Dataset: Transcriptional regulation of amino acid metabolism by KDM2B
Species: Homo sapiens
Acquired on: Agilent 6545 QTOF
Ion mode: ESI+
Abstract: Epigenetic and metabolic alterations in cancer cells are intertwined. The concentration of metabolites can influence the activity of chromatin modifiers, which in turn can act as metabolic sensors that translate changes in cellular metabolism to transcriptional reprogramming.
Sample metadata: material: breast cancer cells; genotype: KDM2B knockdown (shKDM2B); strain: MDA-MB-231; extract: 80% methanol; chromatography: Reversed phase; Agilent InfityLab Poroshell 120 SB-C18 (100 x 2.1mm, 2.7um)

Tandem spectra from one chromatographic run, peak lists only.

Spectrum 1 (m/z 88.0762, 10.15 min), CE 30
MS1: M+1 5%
m/z (Th),I(rel)
56.051,13
69.071,20
70.066,261
72.999,28
88.076,999

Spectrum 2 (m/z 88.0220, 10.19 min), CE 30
m/z (Th),I(rel)
56.050,39
69.071,85
70.066,999
72.999,116

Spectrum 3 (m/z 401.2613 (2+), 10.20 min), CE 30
m/z (Th),I(rel)
58.042,48
73.029,69
80.055,177
87.045,70
88.076,37
89.061,999
97.728,74
102.068,222
102.570,42
123.080,46
124.081,96
133.087,793
134.090,46
146.094,69
155.101,99
177.114,201
299.277,41
331.004,38

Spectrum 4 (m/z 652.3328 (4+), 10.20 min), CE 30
m/z (Th),I(rel)
229.118,480
518.279,919
554.273,668
562.784,927
563.281,441
568.271,525
576.781,338
619.319,555
631.662,656
631.994,365
677.346,999
677.684,645
710.701,327
946.985,514
947.483,366
1015.530,427
1016.022,343
1211.588,496

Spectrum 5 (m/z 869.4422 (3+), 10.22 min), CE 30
m/z (Th),I(rel)
518.277,900
519.277,307
554.272,677
554.769,440
562.783,947
563.280,712
619.311,384
619.831,316
761.401,545
946.977,352
947.485,327
1016.021,333
1183.652,449
1324.694,303
1341.686,999
1342.721,799
1343.687,337
1454.784,354

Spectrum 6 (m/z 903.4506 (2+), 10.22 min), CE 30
m/z (Th),I(rel)
129.103,999
171.113,82
242.148,139
327.237,65
329.187,70
337.224,222
355.235,179
1277.604,439
1278.600,249
1279.606,67
1364.629,226
1365.622,116
1433.640,65
1451.678,603
1452.675,379
1453.676,111
1564.751,140
1565.738,125

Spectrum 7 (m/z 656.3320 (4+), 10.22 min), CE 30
m/z (Th),I(rel)
249.092,319
256.178,329
403.245,389
518.280,999
519.277,345
536.306,299
554.261,976
559.257,421
562.786,864
563.293,328
568.271,447
575.051,302
619.319,404
631.662,860
671.354,610
677.349,414
677.684,799
678.019,430

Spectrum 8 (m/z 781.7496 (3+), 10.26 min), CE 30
m/z (Th),I(rel)
203.140,489
265.117,388
293.112,999
313.151,376
589.843,332
710.405,341
710.899,295
745.921,458
746.406,359
859.451,390
859.952,420
860.455,279
868.458,837
868.965,574
869.478,241
1150.660,370
1178.674,908
1179.669,569

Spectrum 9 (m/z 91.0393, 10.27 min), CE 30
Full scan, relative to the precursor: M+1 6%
m/z (Th),I(rel)
58.035,108
59.031,792
65.039,85
70.066,111
72.082,999
73.046,397
77.041,330

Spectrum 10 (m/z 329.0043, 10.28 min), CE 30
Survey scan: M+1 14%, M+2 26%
m/z (Th),I(rel)
75.027,43
98.985,999
174.993,91
176.990,33

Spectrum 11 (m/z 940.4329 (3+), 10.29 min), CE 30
m/z (Th),I(rel)
686.367,285
944.446,295
1001.975,999
1002.458,941
1002.970,630
1003.476,297
1058.504,202
1116.039,377
1116.534,532
1117.029,364
1158.557,216
1202.047,265
1202.559,392
1203.031,194
1281.601,174
1294.589,232
1295.111,287
1295.583,271

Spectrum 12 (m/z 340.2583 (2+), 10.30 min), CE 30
m/z (Th),I(rel)
71.123,54
96.082,36
113.108,69
114.091,999
115.095,54
209.166,111
226.193,45
228.161,63
322.249,88
331.256,52
331.754,39
435.331,117
436.320,106
452.365,39
453.344,112
548.417,54
566.429,137
567.424,42
